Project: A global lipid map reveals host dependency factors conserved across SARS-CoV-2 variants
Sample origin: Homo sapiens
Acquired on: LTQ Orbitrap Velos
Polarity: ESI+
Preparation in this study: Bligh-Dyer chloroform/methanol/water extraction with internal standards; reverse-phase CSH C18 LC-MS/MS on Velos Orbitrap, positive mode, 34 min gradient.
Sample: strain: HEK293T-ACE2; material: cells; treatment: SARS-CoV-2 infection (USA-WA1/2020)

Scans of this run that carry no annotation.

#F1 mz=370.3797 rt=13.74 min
Dominant | 314.2606, 352.4236, 353.3039
Intermediate | 125.0314, 157.0692, 202.0039, 213.1955, 227.2008, 246.1949, 250.2386, 256.1817, 259.1671, 260.1859, 266.2303, 274.2204, 277.0113, 283.2695, 288.1743, 290.9852, 294.3369, 295.1288, 300.2289, 310.1433, 311.0696, 315.2476, 316.2831, 328.7395, 361.7720

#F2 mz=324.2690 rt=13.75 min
Dominant | 306.3203, 307.3145
Intermediate | 74.0471, 111.1103, 113.0052, 121.1200, 177.1997, 191.0901, 192.0239, 198.1282, 200.1014, 230.2437, 242.1791, 247.3100, 248.0568, 256.2151, 257.1698, 264.0316, 265.0215, 267.1636, 268.2308, 278.1776, 279.2823, 280.2389, 282.0806, 289.2822, 296.2446, 297.2176

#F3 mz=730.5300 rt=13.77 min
Dominant | 184.0740
Intermediate | 185.0776, 186.0785
Minor | 104.1070, 125.0001, 184.0450, 184.0986, 730.5244

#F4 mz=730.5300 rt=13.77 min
Dominant | 183.9876, 184.9691
Intermediate | 186.0004
Minor | 444.2131

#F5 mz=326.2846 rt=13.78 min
Dominant | 326.2854
Minor | 312.3252

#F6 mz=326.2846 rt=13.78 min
Dominant | 225.0922, 281.1065, 308.1949, 309.1540
Intermediate | 97.0723, 121.0034, 143.1766, 146.1623, 167.1563, 182.1996, 183.2303, 186.1048, 210.2696, 213.0298, 218.9883, 224.1526, 228.2536, 232.9713, 238.2316, 241.3015, 250.9633, 267.2285, 268.2483, 284.3445, 290.2581, 294.2998, 298.0222, 309.8427

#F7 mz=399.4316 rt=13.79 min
Dominant | 143.0099, 199.0736
Intermediate | 101.0959, 129.0432, 163.9697, 219.8844, 253.2704, 299.1604, 352.7361, 377.8543

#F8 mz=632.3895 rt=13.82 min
Dominant | 130.9536, 235.0554
Intermediate | 193.0466, 197.0562, 206.9783, 209.0865, 223.0679, 225.0655, 251.0711, 301.0856, 307.2386, 311.1534, 313.1749, 327.1616, 339.2251, 355.1603, 405.1512, 509.1904, 613.5614, 614.5394
Minor | 117.0620, 147.0804, 287.1531, 308.2096, 324.3647, 433.3099, 491.4019, 589.3792

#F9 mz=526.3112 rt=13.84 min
Dominant | 105.0701, 391.2066
Intermediate | 208.0253, 285.1280, 287.1439
Minor | 120.0638, 131.0858, 133.0861, 214.1348, 214.7669, 304.8969, 305.3557, 313.1610, 323.1848, 340.8235, 344.7103, 361.4162, 390.8701, 403.2071

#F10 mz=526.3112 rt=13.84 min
Dominant | 287.1209, 391.1935, 403.1688
Intermediate | 327.1756, 405.1692, 508.5605, 509.3168
Minor | 208.0017, 223.1570, 299.1852, 359.2987, 360.3072, 403.9764, 506.9489

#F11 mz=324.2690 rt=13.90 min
Dominant | 200.2183, 254.1621, 282.2547, 306.1861, 307.2577
Intermediate | 172.0945, 191.1375, 201.0919, 212.2071, 226.2776, 239.1999, 240.1827, 241.2123, 242.2321, 250.2993, 257.2652, 263.1566, 264.1506, 265.2844, 267.2362, 268.2323, 270.2730, 280.0545, 289.2258, 292.3484, 296.3702, 312.0378, 318.0473

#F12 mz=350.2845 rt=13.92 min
Dominant | 350.2852
Intermediate | 171.1206
Minor | 115.0941, 133.1049, 135.0829, 143.0888, 218.1572

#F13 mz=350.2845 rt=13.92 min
Dominant | 171.0626, 218.0685
Intermediate | 143.0184, 144.0959, 332.2332, 333.3046
Minor | 111.9962, 115.0745, 117.0656, 149.1286, 159.1037, 189.0645, 194.1910, 196.2206, 198.1427, 201.1093, 234.2594, 240.2262, 252.3134, 254.2215, 268.2709, 271.0702, 288.9190, 290.2346, 315.1426, 320.2838

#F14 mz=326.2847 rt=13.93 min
Dominant | 326.2848, 326.3784
Intermediate | 325.2728
Minor | 326.1917, 326.2275, 326.3436

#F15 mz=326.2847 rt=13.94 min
Dominant | 183.1068, 194.1144, 228.2395, 266.2280, 267.0340, 270.1766, 281.2920, 284.2292, 308.2458, 309.2491
Intermediate | 111.0978, 158.1447, 176.1532, 179.2331, 184.2387, 186.2403, 230.2638, 231.8940, 234.1579, 242.2021, 251.9595, 253.2616, 269.1213, 280.3168, 283.3247, 290.3510, 292.2060, 312.3124

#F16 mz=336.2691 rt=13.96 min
Dominant | 336.2695
Intermediate | 335.2573, 335.3430
Minor | 336.0840, 336.1767, 336.2369, 336.3332, 336.3492

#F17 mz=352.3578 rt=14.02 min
Dominant | 352.3583
Intermediate | 270.2801

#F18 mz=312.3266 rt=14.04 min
Dominant | 312.3253
Intermediate | 172.2065

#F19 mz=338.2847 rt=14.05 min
Dominant | 303.2735, 321.2926
Intermediate | 226.2861, 240.1646, 254.2598, 256.2161, 268.2569
Minor | 81.1172, 97.0685, 114.0934, 128.1210, 139.0898, 142.0721, 149.1258, 163.1330, 170.1731, 191.1957, 198.1556, 205.1838, 212.2054, 219.0917, 221.2736, 236.7545, 238.3014, 251.2391, 261.2846, 282.2160, 296.3656

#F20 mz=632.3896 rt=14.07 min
Dominant | 130.9820, 208.9854, 235.0539, 613.5984, 614.4904
Intermediate | 183.9835, 193.0898, 197.0310, 207.0773, 221.1638, 222.9912, 225.0272, 251.1172, 255.2008, 301.0910, 307.2534, 308.2683, 309.3358, 311.0915, 324.2274, 325.3194, 327.2248, 339.1996, 351.3467, 355.0642, 405.2391, 433.2084, 509.2859

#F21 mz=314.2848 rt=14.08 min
Dominant | 314.2852
Intermediate | 313.2740, 313.3314, 313.3672, 314.1928
Minor | 314.0172, 314.0998, 314.1603, 314.3395, 314.3692

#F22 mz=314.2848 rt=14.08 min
Dominant | 272.1023, 296.3329, 297.2228
Intermediate | 83.1072, 113.1074, 118.1533, 128.1363, 144.9596, 156.1876, 173.1956, 187.1208, 204.2050, 206.1253, 216.2492, 220.1295, 232.1631, 251.2314, 255.2499, 255.9489, 268.3026, 269.2132, 272.8679, 295.2102, 303.1310, 305.1435
Minor | 160.1432, 180.0936, 283.2005

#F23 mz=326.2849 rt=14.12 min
Dominant | 326.2854, 326.3791
Intermediate | 325.2732, 326.1923
Minor | 325.1810, 326.1135, 326.2285, 326.2547, 326.3450

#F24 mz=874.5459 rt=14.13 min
Dominant | 255.1839, 283.2468, 311.2910, 594.3368, 856.7257
Intermediate | 284.1702, 387.2899, 447.4702, 471.2486, 500.1121, 521.3782, 549.7626, 553.3369, 554.4581, 611.8442, 639.4300, 656.0103, 689.6377, 742.6189, 774.7403, 779.4732, 788.7445, 815.6303, 837.6064, 842.5937, 844.4456, 858.1365, 864.1951

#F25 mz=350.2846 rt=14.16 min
Dominant | 350.2858
Intermediate | 171.1208
Minor | 133.1050, 135.0839, 218.1585

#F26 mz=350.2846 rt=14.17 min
Dominant | 171.0410, 218.0605
Intermediate | 115.0964, 144.1088, 332.3063
Minor | 103.1177, 143.1624, 189.0384, 195.0852, 218.7795, 240.2055, 252.0988, 253.1857, 280.2367, 290.1018, 306.1064, 315.1146, 322.2693, 350.2802

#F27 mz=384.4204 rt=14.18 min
Dominant | 212.1525, 366.3687
Intermediate | 213.1665, 216.2527, 367.2524
Minor | 88.0988, 93.1004, 105.0024, 119.1176, 123.1301, 145.1824, 151.1177, 161.1933, 175.1287, 198.1645, 203.1538, 211.1956, 215.1025, 247.2048, 248.1976, 272.2316, 300.1653, 301.3031, 314.2691, 328.2603, 329.1061, 343.7318, 352.3151

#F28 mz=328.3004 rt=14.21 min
Dominant | 327.2888, 328.3008
Intermediate | 327.3826, 328.2072
Minor | 327.3494, 328.0858, 328.1111, 328.1763, 328.3852

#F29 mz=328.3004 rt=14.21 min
Dominant | 268.2586, 270.0833, 310.2566, 311.1676
Intermediate | 71.0835, 112.0385, 123.1214, 156.1444, 158.2063, 161.8356, 198.1492, 202.1287, 208.2124, 211.1343, 230.1181, 231.2411, 246.2733, 252.9638, 258.2474, 282.1454, 283.2390, 287.1631, 295.1720, 320.2089
Minor | 127.1094, 196.0490, 254.2682, 271.8544

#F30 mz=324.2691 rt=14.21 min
Dominant | 324.2695
Intermediate | 323.2571, 324.1773
Minor | 323.3071, 324.0899, 324.2129, 324.2397, 324.3093

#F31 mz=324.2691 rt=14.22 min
Dominant | 261.8355, 265.3102, 280.3066, 282.1778, 307.3328
Intermediate | 86.0390, 152.1943, 157.1320, 158.0670, 187.2355, 189.1980, 212.2301, 214.2228, 218.9062, 223.1913, 224.2533, 226.1060, 232.1429, 240.2835, 250.1891, 251.2948, 252.3088, 254.2975, 264.1437, 268.0972, 281.1382, 296.2747, 312.1865

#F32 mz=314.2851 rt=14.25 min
Dominant | 240.0238, 296.2258, 297.1684
Intermediate | 90.0816, 95.0758, 96.1031, 119.0871, 141.9840, 159.1444, 176.1969, 180.2342, 217.1392, 219.1782, 226.0997, 243.0945, 255.0770, 259.2843, 268.2773, 269.2283, 272.2758, 278.3044, 279.2459, 285.1880
Minor | 97.1326, 100.9769, 137.0414, 174.2227, 222.2660

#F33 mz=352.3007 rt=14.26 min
Dominant | 352.3006
Minor | 173.1167, 270.2791

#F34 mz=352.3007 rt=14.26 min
Dominant | 270.3122
Intermediate | 171.1317, 172.1343, 173.0959, 218.1591, 220.0941, 316.3226, 334.3087
Minor | 88.0193, 134.9900, 140.0944, 158.9332, 179.1104, 188.1365, 201.0323, 216.0302, 219.1601, 228.2541, 239.1438, 253.0896, 254.2623, 260.2471, 267.1945, 276.2924, 282.2634, 307.1198, 333.3879, 335.3350

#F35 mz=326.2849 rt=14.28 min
Dominant | 326.2852, 326.3790
Intermediate | 325.2717, 325.3097, 326.1928
Minor | 326.1048, 326.3152

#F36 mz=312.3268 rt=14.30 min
Dominant | 312.2703, 312.3263
Intermediate | 312.1776, 312.3622
Minor | 311.2553, 312.0831, 312.1299

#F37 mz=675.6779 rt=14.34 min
Dominant | 184.0248, 338.2975, 675.6723
Intermediate | 185.1008, 186.0585, 227.1501, 283.2168, 337.4124, 367.3702, 657.7437
Minor | 255.2622, 303.2921, 306.1430, 321.2620, 365.2254, 389.2925, 393.3161, 438.7666, 508.5372, 535.2491, 602.3917, 615.0088, 617.6567, 621.4219, 630.4366, 632.9852, 656.8822, 667.0648

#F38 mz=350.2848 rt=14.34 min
Dominant | 350.2852
Intermediate | 171.1206
Minor | 115.0939, 133.1052, 135.0832, 143.0883, 218.1571

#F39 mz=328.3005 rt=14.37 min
Dominant | 327.2886, 328.3006
Intermediate | 327.3824, 328.2073
Minor | 327.1961, 328.0850, 328.1089, 328.1768, 328.2427, 328.2688, 328.3872

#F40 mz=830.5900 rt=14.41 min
Dominant | 255.1496, 283.2177, 645.5678, 743.5515
Intermediate | 184.0969, 207.8920, 227.1386, 311.3079, 366.1762, 501.3427, 528.4012, 548.3325, 623.4427, 646.4720, 658.7564, 694.4336, 716.8932, 732.4996, 771.5747, 772.5105, 794.4846, 800.5507, 804.8207, 812.3334, 813.5312
Minor | 256.1624, 733.4746, 756.3145

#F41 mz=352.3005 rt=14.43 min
Dominant | 352.3010
Minor | 173.1174, 270.2791

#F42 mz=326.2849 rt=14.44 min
Dominant | 326.2852, 326.3787
Intermediate | 325.2731
Minor | 325.1820, 326.0960, 326.1918, 326.2280, 326.3437

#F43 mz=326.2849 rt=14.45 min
Dominant | 308.2584, 309.2238
Intermediate | 109.0011, 138.1631, 146.0121, 160.1933, 168.1283, 170.1232, 173.2253, 186.1780, 199.9767, 213.9991, 227.0375, 236.1746, 253.1212, 266.2056, 267.3153, 270.2952, 280.3496, 284.2556, 289.2496, 298.2218, 311.2179
Minor | 192.0358, 194.0559, 201.0808, 241.1526, 281.2873

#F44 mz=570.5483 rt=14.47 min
Dominant | 225.1351, 272.2336
Intermediate | 135.0230, 137.0349, 149.1417, 254.2095, 328.2872, 371.2866, 496.5892, 553.4300
Minor | 121.0394, 123.1025, 136.0850, 151.1344, 153.1217, 158.1985, 165.1391, 172.0658, 173.1915, 177.1637, 195.1050, 207.2051, 281.2424, 283.3328, 304.1578, 310.3698, 514.6080, 552.6874

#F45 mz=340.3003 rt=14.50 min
Dominant | 339.2885, 340.2999
Intermediate | 340.2067
Minor | 339.2042, 339.3430, 340.1123, 340.3598, 340.3983

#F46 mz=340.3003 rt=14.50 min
Dominant | 304.3032, 322.3046, 323.3291
Intermediate | 95.1316, 135.1284, 164.1060, 247.2392, 248.2310, 255.3006, 265.2672, 266.1924, 297.3150
Minor | 111.0826, 125.1199, 136.0778, 142.1340, 149.1477, 150.1903, 163.2104, 191.2364, 222.2220, 234.2547, 240.2921, 241.2058, 242.2976, 257.3111, 280.0939, 283.3187

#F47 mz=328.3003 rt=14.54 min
Dominant | 327.2885, 328.3005
Intermediate | 327.3819, 328.2069
Minor | 328.0812, 328.1159, 328.1762, 328.2430, 328.2670, 328.3876

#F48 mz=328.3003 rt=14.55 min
Dominant | 252.0929, 258.3029, 310.3630, 311.2567
Intermediate | 75.0396, 117.0490, 127.0822, 163.0875, 187.1986, 188.1973, 197.2534, 199.0627, 200.9922, 230.1680, 234.0076, 237.1611, 251.0284, 253.0680, 256.2768, 270.2887, 272.2633, 283.0748, 283.8191, 285.2258, 292.3267, 293.2846, 304.8474, 319.0661

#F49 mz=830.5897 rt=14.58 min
Dominant | 255.1530, 283.2568, 311.2130, 645.6219, 743.4631
Intermediate | 207.9426, 227.1257, 256.3089, 421.2872, 479.4072, 488.1826, 514.2363, 528.3876, 560.4064, 561.1187, 562.3972, 570.5323, 571.8406, 623.4976, 646.4996, 663.4916, 689.5891, 708.0638, 732.6024, 744.3764, 772.2260, 812.5908, 813.6273

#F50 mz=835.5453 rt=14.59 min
Dominant | 266.0046, 570.5487
Intermediate | 120.9665, 168.0273
Minor | 95.0856, 121.1012, 225.2222, 272.2972, 401.2066, 419.2174, 448.2783, 592.5307

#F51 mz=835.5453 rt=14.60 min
Dominant | 265.9294, 570.5140
Intermediate | 592.5406, 690.5084, 737.5701
Minor | 546.2877, 564.2327, 571.2097, 593.2953, 650.5195
